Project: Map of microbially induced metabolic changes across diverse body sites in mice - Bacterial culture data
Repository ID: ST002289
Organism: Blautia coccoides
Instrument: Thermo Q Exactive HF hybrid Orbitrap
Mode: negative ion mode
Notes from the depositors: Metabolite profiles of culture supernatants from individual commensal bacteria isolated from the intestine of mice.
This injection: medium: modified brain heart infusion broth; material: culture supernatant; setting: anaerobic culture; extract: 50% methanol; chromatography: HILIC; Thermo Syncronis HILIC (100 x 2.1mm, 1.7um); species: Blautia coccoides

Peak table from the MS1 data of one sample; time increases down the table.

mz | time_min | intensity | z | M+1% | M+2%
512.659 | 6.77 | 1.1e4 | - | - | -
279.108 | 6.78 | 8.6e4 | 1 | 22 | -
300.118 | 6.78 | 6.6e4 | - | - | -
394.745 | 6.78 | 3.9e4 | - | - | -
204.042 | 6.78 | 3.6e4 | - | - | -
354.758 | 6.78 | 3.3e4 | - | - | -
336.095 | 6.78 | 2.9e4 | - | - | -
224.026 | 6.78 | 2.5e4 | - | - | -
341.145 | 6.78 | 2.4e4 | - | - | -
102.976 | 6.78 | 2.3e4 | - | - | -
377.121 | 6.78 | 1.7e4 | - | - | -
408.722 | 6.78 | 1.4e4 | - | - | -
388.160 | 6.78 | 1.3e4 | - | - | -
356.755 | 6.78 | 1.2e4 | - | - | -
298.061 | 6.78 | 1.2e4 | - | - | -
222.867 | 6.79 | 6.5e4 | - | - | -
435.991 | 6.79 | 4.3e4 | - | - | -
113.008 | 6.79 | 4.1e4 | - | - | -
84.009 | 6.79 | 3.2e4 | - | - | -
454.700 | 6.79 | 2.7e4 | - | - | -
397.244 | 6.79 | 2.6e4 | - | - | -
472.761 | 6.79 | 1.5e4 | - | - | -
525.246 | 6.79 | 1.5e4 | - | - | -
92.920 | 6.79 | 1.5e4 | - | - | -
472.671 | 6.79 | 1.4e4 | - | - | -
488.735 | 6.79 | 1.4e4 | - | - | -
510.662 | 6.79 | 1.2e4 | - | - | -
451.965 | 6.79 | 1.1e4 | - | - | -
294.802 | 6.80 | 9.2e4 | - | - | -
336.787 | 6.80 | 8.9e4 | - | - | -
330.202 | 6.80 | 8.5e4 | - | - | -
366.178 | 6.80 | 5.8e4 | - | - | -
338.784 | 6.80 | 5.7e4 | - | - | -
334.790 | 6.80 | 5.5e4 | - | - | -
352.760 | 6.80 | 5.1e4 | - | - | -
410.719 | 6.80 | 3.2e4 | - | - | -
396.742 | 6.80 | 2.9e4 | - | - | -
489.269 | 6.80 | 2.7e4 | - | - | -
452.703 | 6.80 | 2.6e4 | - | - | -
412.716 | 6.80 | 2.6e4 | - | - | -
282.822 | 6.80 | 2.4e4 | - | - | -
470.674 | 6.80 | 2.4e4 | - | - | -
633.322 | 6.80 | 2.3e4 | - | - | -
392.748 | 6.80 | 2.0e4 | - | - | -
420.748 | 6.80 | 1.9e4 | - | - | -
402.777 | 6.80 | 1.9e4 | - | - | -
174.864 | 6.80 | 1.8e4 | - | - | -
398.739 | 6.80 | 1.8e4 | - | - | -
368.175 | 6.80 | 1.8e4 | - | - | -
456.697 | 6.80 | 1.7e4 | - | - | -
105.957 | 6.80 | 1.7e4 | - | - | -
393.189 | 6.80 | 1.5e4 | - | - | -
462.732 | 6.80 | 1.5e4 | - | - | -
357.213 | 6.80 | 1.4e4 | - | - | -
497.943 | 6.80 | 1.3e4 | - | - | -
308.779 | 6.80 | 1.3e4 | - | - | -
495.202 | 6.80 | 1.2e4 | - | - | -
312.773 | 6.80 | 1.0e4 | - | - | -
315.035 | 6.81 | 8.7e4 | - | - | -
417.216 | 6.81 | 8.0e4 | 1 | 21 | -
302.834 | 6.81 | 6.9e4 | - | - | -
346.815 | 6.81 | 6.4e4 | - | - | -
453.192 | 6.81 | 5.9e4 | - | - | -
296.799 | 6.81 | 4.0e4 | - | - | -
102.976 | 6.81 | 2.7e4 | - | - | -
317.032 | 6.81 | 2.3e4 | - | - | -
340.781 | 6.81 | 2.1e4 | - | - | -
406.771 | 6.81 | 2.0e4 | - | - | -
415.200 | 6.81 | 2.0e4 | - | - | -
104.961 | 6.81 | 1.7e4 | - | - | -
450.706 | 6.81 | 1.7e4 | - | - | -
394.975 | 6.81 | 1.6e4 | - | - | -
292.924 | 6.81 | 1.6e4 | - | - | -
364.786 | 6.81 | 1.6e4 | - | - | -
290.927 | 6.81 | 1.5e4 | - | - | -
455.189 | 6.81 | 1.5e4 | - | - | -
298.796 | 6.81 | 1.3e4 | - | - | -
517.184 | 6.81 | 1.2e4 | - | - | -
464.729 | 6.81 | 1.2e4 | - | - | -
224.864 | 6.81 | 1.0e4 | - | - | -
396.972 | 6.81 | 1.0e4 | - | - | -
344.818 | 6.82 | 4.7e4 | - | - | -
337.017 | 6.82 | 4.0e4 | - | - | -
348.812 | 6.82 | 3.1e4 | - | - | -
279.058 | 6.82 | 2.5e4 | - | - | -
430.776 | 6.82 | 1.7e4 | - | - | -
428.779 | 6.82 | 1.4e4 | - | - | -
422.745 | 6.82 | 1.4e4 | - | - | -
432.773 | 6.82 | 1.2e4 | - | - | -
480.703 | 6.82 | 1.1e4 | - | - | -
128.877 | 6.83 | 8.5e4 | - | - | -
325.064 | 6.83 | 2.3e4 | - | - | -
501.142 | 6.83 | 1.4e4 | - | - | -
372.993 | 6.83 | 1.4e4 | - | - | -
141.967 | 6.83 | 1.0e4 | - | - | -
257.956 | 6.84 | 9.9e4 | - | - | -
441.186 | 6.84 | 9.2e4 | 1 | 18 | 29
419.205 | 6.84 | 6.4e4 | 1 | 15 | 30
61.988 | 6.84 | 3.9e4 | - | - | -
414.803 | 6.84 | 3.0e4 | - | - | -
404.774 | 6.84 | 2.5e4 | - | - | -
499.145 | 6.84 | 2.3e4 | - | - | -
509.173 | 6.84 | 1.7e4 | - | - | -
208.934 | 6.84 | 1.7e4 | - | - | -
416.800 | 6.84 | 1.6e4 | - | - | -
259.953 | 6.84 | 1.4e4 | - | - | -
557.103 | 6.84 | 1.4e4 | - | - | -
74.962 | 6.84 | 1.2e4 | - | - | -
322.152 | 6.84 | 1.2e4 | - | - | -
320.805 | 6.84 | 1.2e4 | - | - | -
168.875 | 6.84 | 1.2e4 | - | - | -
188.045 | 6.85 | 8.3e4 | - | - | -
529.283 | 6.85 | 6.9e4 | - | - | -
351.076 | 6.85 | 2.4e4 | - | - | -
190.042 | 6.85 | 2.3e4 | - | - | -
265.987 | 6.86 | 8.3e4 | - | - | -
364.197 | 6.86 | 6.1e4 | - | - | -
113.007 | 6.86 | 5.5e4 | - | - | -
267.984 | 6.86 | 2.8e4 | - | - | -
157.870 | 6.86 | 2.2e4 | - | - | -
318.119 | 6.86 | 1.2e4 | - | - | -
451.215 | 6.87 | 8.9e4 | 1 | 19 | -
290.854 | 6.87 | 6.9e4 | - | - | -
356.844 | 6.87 | 6.3e4 | - | - | -
388.062 | 6.87 | 5.5e4 | - | - | -
103.960 | 6.87 | 4.7e4 | - | - | -
246.872 | 6.87 | 3.5e4 | - | - | -
232.896 | 6.87 | 3.4e4 | - | - | -
370.821 | 6.87 | 3.3e4 | - | - | -
424.831 | 6.87 | 3.3e4 | - | - | -
372.818 | 6.87 | 3.0e4 | - | - | -
296.064 | 6.87 | 2.7e4 | - | - | -
412.806 | 6.87 | 2.6e4 | - | - | -
438.808 | 6.87 | 2.6e4 | - | - | -
556.311 | 6.87 | 2.5e4 | - | - | -
358.841 | 6.87 | 2.0e4 | - | - | -
490.821 | 6.87 | 1.8e4 | - | - | -
519.202 | 6.87 | 1.7e4 | - | - | -
498.764 | 6.87 | 1.6e4 | - | - | -
482.790 | 6.87 | 1.5e4 | - | - | -
351.150 | 6.87 | 1.4e4 | - | - | -
426.828 | 6.87 | 1.4e4 | - | - | -
181.071 | 6.87 | 1.4e4 | - | - | -
480.793 | 6.87 | 1.4e4 | - | - | -
506.795 | 6.87 | 1.3e4 | - | - | -
242.100 | 6.87 | 1.3e4 | - | - | -
270.878 | 6.87 | 1.1e4 | - | - | -
496.767 | 6.87 | 1.1e4 | - | - | -
558.808 | 6.87 | 1.1e4 | - | - | -
564.257 | 6.87 | 1.1e4 | - | - | -
396.823 | 6.87 | 1.0e4 | - | - | -
312.863 | 6.88 | 8.7e4 | - | - | -
366.873 | 6.88 | 7.3e4 | - | - | -
314.860 | 6.88 | 6.0e4 | - | - | -
354.847 | 6.88 | 6.0e4 | - | - | -
227.139 | 6.88 | 5.4e4 | 1 | 12 | -
380.850 | 6.88 | 4.5e4 | - | - | -
586.239 | 6.88 | 4.5e4 | 1 | 23 | 33
422.834 | 6.88 | 3.3e4 | - | - | -
256.901 | 6.88 | 3.3e4 | - | - | -
146.982 | 6.88 | 3.2e4 | - | - | -
102.937 | 6.88 | 3.1e4 | - | - | -
155.009 | 6.88 | 2.9e4 | - | - | -
111.020 | 6.88 | 2.8e4 | - | - | -
440.805 | 6.88 | 2.2e4 | - | - | -
239.934 | 6.88 | 2.2e4 | - | - | -
347.046 | 6.88 | 1.8e4 | - | - | -
492.818 | 6.88 | 1.7e4 | - | - | -
390.059 | 6.88 | 1.7e4 | - | - | -
324.019 | 6.88 | 1.7e4 | - | - | -
328.836 | 6.88 | 1.5e4 | - | - | -
514.268 | 6.88 | 1.5e4 | - | - | -
508.792 | 6.88 | 1.3e4 | - | - | -
104.933 | 6.88 | 1.1e4 | - | - | -
368.870 | 6.88 | 1.1e4 | - | - | -
302.161 | 6.88 | 1.1e4 | - | - | -
432.863 | 6.90 | 5.4e4 | - | - | -
382.847 | 6.90 | 3.2e4 | - | - | -
150.055 | 6.90 | 2.4e4 | - | - | -
112.975 | 6.90 | 1.2e4 | - | - | -
464.811 | 6.90 | 1.1e4 | - | - | -
112.963 | 6.91 | 9.0e4 | - | - | -
434.860 | 6.91 | 3.8e4 | - | - | -
448.837 | 6.91 | 3.5e4 | - | - | -
316.873 | 6.91 | 3.3e4 | - | - | -
516.824 | 6.91 | 2.6e4 | - | - | -
500.850 | 6.91 | 2.6e4 | - | - | -
450.834 | 6.91 | 2.3e4 | - | - | -
229.154 | 6.91 | 1.9e4 | - | - | -
502.847 | 6.91 | 1.8e4 | - | - | -
654.226 | 6.91 | 1.6e4 | - | - | -
112.992 | 6.91 | 1.6e4 | - | - | -
518.821 | 6.91 | 1.6e4 | - | - | -
568.837 | 6.91 | 1.4e4 | - | - | -
390.879 | 6.92 | 8.5e4 | - | - | -
510.879 | 6.92 | 4.8e4 | - | - | -
324.888 | 6.92 | 4.2e4 | - | - | -
180.066 | 6.92 | 3.3e4 | - | - | -
392.876 | 6.92 | 3.1e4 | - | - | -
248.886 | 6.92 | 2.5e4 | - | - | -
